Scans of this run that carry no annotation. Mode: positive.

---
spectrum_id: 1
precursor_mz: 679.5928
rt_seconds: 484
mass_to_charge: [59.0628,262.2542,264.2719,280.2638,342.3081,602.6115,603.5371,610.5916,628.6042,638.5795,646.5469,646.6073,651.5405,651.6346]
relInt: [18,24,6,4,4,3,6,9,100,4,21,19,72,3]

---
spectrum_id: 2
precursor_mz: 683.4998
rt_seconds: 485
mass_to_charge: [262.2554,439.2037,495.2671,551.3270,607.3912,628.6061,646.5531,646.6089,651.5479,663.4492,679.6507,680.4846,680.6545,683.5016]
relInt: [3,3,10,13,16,28,6,5,17,58,28,6,10,100]

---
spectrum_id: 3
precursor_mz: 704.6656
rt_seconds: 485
mass_to_charge: [59.0631,495.2675,551.3263,607.3857,628.6041,646.6085,651.5461,663.4553,679.6599,680.4806,680.6575,683.5042,684.2006,704.6677]
relInt: [27,6,6,8,16,4,8,29,15,4,7,89,3,100]

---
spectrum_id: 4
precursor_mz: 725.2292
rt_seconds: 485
mass_to_charge: [59.0624,495.2666,551.3335,607.3931,628.6099,646.5508,646.6119,651.5549,663.4587,679.6572,683.4971,704.5957,704.6660]
relInt: [3,2,3,6,12,3,2,5,18,9,77,16,100]

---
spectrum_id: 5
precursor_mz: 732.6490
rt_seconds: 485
mass_to_charge: [184.0711,313.2747,341.3059,420.3217,551.3349,591.5668,607.3897,628.6033,651.5566,663.4594,679.6532,683.4958,704.6675,725.4987]
relInt: [6,11,6,6,5,6,5,9,4,14,6,46,100,4]

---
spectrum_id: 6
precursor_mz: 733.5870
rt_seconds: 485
mass_to_charge: [88.1118,184.0737,313.2758,341.3076,369.3366,420.3228,591.5737,628.6077,663.4571,679.6537,683.5002,704.5855,704.6648,733.5899]
relInt: [13,12,28,15,6,13,12,14,14,7,57,14,100,50]

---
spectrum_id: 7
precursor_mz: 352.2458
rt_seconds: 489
mass_to_charge: [59.0519,59.0618,74.0984,115.0764,149.0266,173.1187,203.1281,231.1604,261.1754,289.1943,324.1903,324.2375,324.3273,352.2419]
relInt: [5,4,100,7,5,5,6,4,3,6,5,7,27,15]

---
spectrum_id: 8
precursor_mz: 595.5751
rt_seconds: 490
mass_to_charge: [59.0624,279.0858,310.3253,317.1217,324.2299,324.3292,352.2179,352.2338,352.3528,366.2635,577.5854,589.4520,589.4771,589.5518]
relInt: [7,6,5,7,5,9,5,13,21,100,6,14,4,44]

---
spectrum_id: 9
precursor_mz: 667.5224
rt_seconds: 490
mass_to_charge: [269.2276,282.2795,287.2349,341.3049,361.2745,366.2615,595.6119,622.6100,627.5355,640.6169,645.5434,649.6382,662.5968,667.5234]
relInt: [4,4,6,24,5,7,3,22,6,53,8,3,100,47]

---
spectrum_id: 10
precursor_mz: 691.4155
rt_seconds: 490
mass_to_charge: [287.2343,301.1409,341.3039,413.2645,604.6013,622.6137,627.5338,640.6243,645.5444,649.6265,662.5970,667.5216,667.6403,691.4147]
relInt: [4,43,21,96,6,30,7,61,11,12,92,100,34,23]

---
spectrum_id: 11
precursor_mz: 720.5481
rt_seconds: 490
mass_to_charge: [301.1441,341.3055,413.2654,579.5356,622.6097,640.6298,662.5991,667.5267,667.6434,691.4247,691.5297,694.5386,720.5532]
relInt: [6,2,20,100,4,9,16,15,6,5,6,19,13]

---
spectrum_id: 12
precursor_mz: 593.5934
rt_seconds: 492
mass_to_charge: [59.0632,285.1369,303.1458,303.1841,303.2074,303.3047,303.3243,309.3270,310.3102,320.9935,327.3380,533.5193,575.5970,593.6018]
relInt: [10,1,59,5,2,3,2,13,54,2,22,2,5,100]

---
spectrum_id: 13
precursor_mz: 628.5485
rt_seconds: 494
mass_to_charge: [57.0708,57.0761,355.2853,383.3076,383.3253,411.3371,439.3729,467.4011,495.4386,588.2774,628.5553]
relInt: [4,6,48,17,52,92,5,30,17,12,100]

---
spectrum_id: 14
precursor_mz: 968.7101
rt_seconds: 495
mass_to_charge: [184.0735,946.7259,968.7029]
relInt: [12,100,15]

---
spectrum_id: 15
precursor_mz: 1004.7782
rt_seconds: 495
mass_to_charge: [184.0732,946.7208,968.7081,972.7399]
relInt: [11,14,2,100]

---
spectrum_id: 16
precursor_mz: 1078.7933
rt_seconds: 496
mass_to_charge: [863.6917,885.6730,1009.6661,1020.7423,1068.7378,1069.7456,1078.7867]
relInt: [2,30,35,23,100,4,8]

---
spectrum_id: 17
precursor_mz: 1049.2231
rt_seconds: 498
mass_to_charge: [124.9997,184.0733,185.0762,186.0773,652.5374,984.6552,996.7385,1031.7861,1032.7893,1043.7284,1045.4167,1046.4083,1046.7622]
relInt: [3,100,27,11,4,3,21,3,6,32,4,11,4]

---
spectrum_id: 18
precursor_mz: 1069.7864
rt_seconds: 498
mass_to_charge: [864.6910,885.6717,886.6756,1009.6641,1010.6687,1011.6718,1048.7678,1049.7695,1066.3278]
relInt: [4,9,62,9,100,3,10,21,9]

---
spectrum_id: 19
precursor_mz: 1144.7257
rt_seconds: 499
mass_to_charge: [885.6749,886.6765,1009.6728,1010.6714,1068.7418,1069.7434,1070.7502,1144.7272]
relInt: [3,25,2,32,3,100,4,72]

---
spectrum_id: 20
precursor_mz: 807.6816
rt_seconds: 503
mass_to_charge: [184.0729,301.1424,341.3052,413.2674,414.2682,577.5168,619.5294,655.5641,670.6106,673.5665,690.6039,692.4273,692.6153,807.6777]
relInt: [4,5,5,7,15,5,8,5,100,5,10,5,5,18]

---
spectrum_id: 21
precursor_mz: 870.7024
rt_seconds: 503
mass_to_charge: [184.0726,301.1455,341.3084,413.2650,414.2704,577.5223,619.5289,655.5661,670.6080,673.5763,690.5997,807.5742,807.6812,870.6920]
relInt: [18,1,2,3,4,1,4,2,40,3,4,12,10,100]

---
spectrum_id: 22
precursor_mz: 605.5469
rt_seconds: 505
mass_to_charge: [252.2675,264.2682,265.2710,282.2776,283.2810,292.2981,313.2717,340.3588,563.5395,574.5919,581.5451,581.5983,586.5908,587.5932]
relInt: [9,100,17,15,2,6,3,2,6,4,7,5,10,7]

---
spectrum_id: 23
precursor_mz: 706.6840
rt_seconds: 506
mass_to_charge: [59.0628,264.2672,495.2634,551.3289,604.6055,607.3922,630.6177,648.6287,661.5132,663.4509,680.4796,680.5605,680.6650,706.6813]
relInt: [13,1,3,3,2,4,9,2,2,14,2,1,42,100]

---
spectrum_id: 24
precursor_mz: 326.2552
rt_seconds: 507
mass_to_charge: [57.0337,59.0511,88.1094,117.0910,175.0115,175.1314,193.1364,199.0259,285.1699,303.1444,303.1604,303.1768,303.3087,309.2329]
relInt: [4,34,10,10,5,12,11,6,11,37,20,7,5,100]

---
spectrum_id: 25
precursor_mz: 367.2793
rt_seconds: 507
mass_to_charge: [88.1128,89.1159,279.0918,309.2332]
relInt: [100,35,5,4]

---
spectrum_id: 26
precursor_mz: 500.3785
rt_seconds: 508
mass_to_charge: [175.1327,233.1700,279.0950,309.2308,322.3127,366.2649,367.2643,425.3035,425.3234,442.3374,464.3703,464.3906,483.3521,500.3831]
relInt: [33,20,17,18,48,100,92,56,25,63,16,19,42,50]

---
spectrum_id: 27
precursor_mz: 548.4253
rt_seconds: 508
mass_to_charge: [252.2667,264.2676,282.2787,294.2772,366.2616,367.2663,425.3193,442.3368,500.3743,516.5117,534.5229,548.4252]
relInt: [4,43,6,6,5,2,3,3,3,22,100,32]

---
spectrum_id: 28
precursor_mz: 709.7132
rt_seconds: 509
mass_to_charge: [59.0630,88.1125,252.2672,262.2522,264.2679,282.2777,361.2756,367.2639,516.5134,534.5219,548.4238,630.6161,646.5500,709.7061]
relInt: [3,4,3,7,24,5,18,3,14,52,36,45,100,10]

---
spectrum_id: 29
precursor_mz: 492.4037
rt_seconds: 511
mass_to_charge: [102.1285,363.1713,380.2754,475.3026,478.3900,492.4044]
relInt: [52,3,4,2,100,16]

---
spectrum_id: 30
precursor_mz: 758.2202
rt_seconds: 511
mass_to_charge: [149.0443,221.0842,225.0431,239.0949,281.0513,299.0617,341.0186,355.0704,359.0290,415.0367,429.0896,503.1080,671.6141,758.2211]
relInt: [1,2,1,2,5,12,2,5,5,5,9,14,9,100]

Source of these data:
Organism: Mus musculus
Material: retinal tissue
Sex: female
Method: QTOF positive mode
Time: 1 year old
Data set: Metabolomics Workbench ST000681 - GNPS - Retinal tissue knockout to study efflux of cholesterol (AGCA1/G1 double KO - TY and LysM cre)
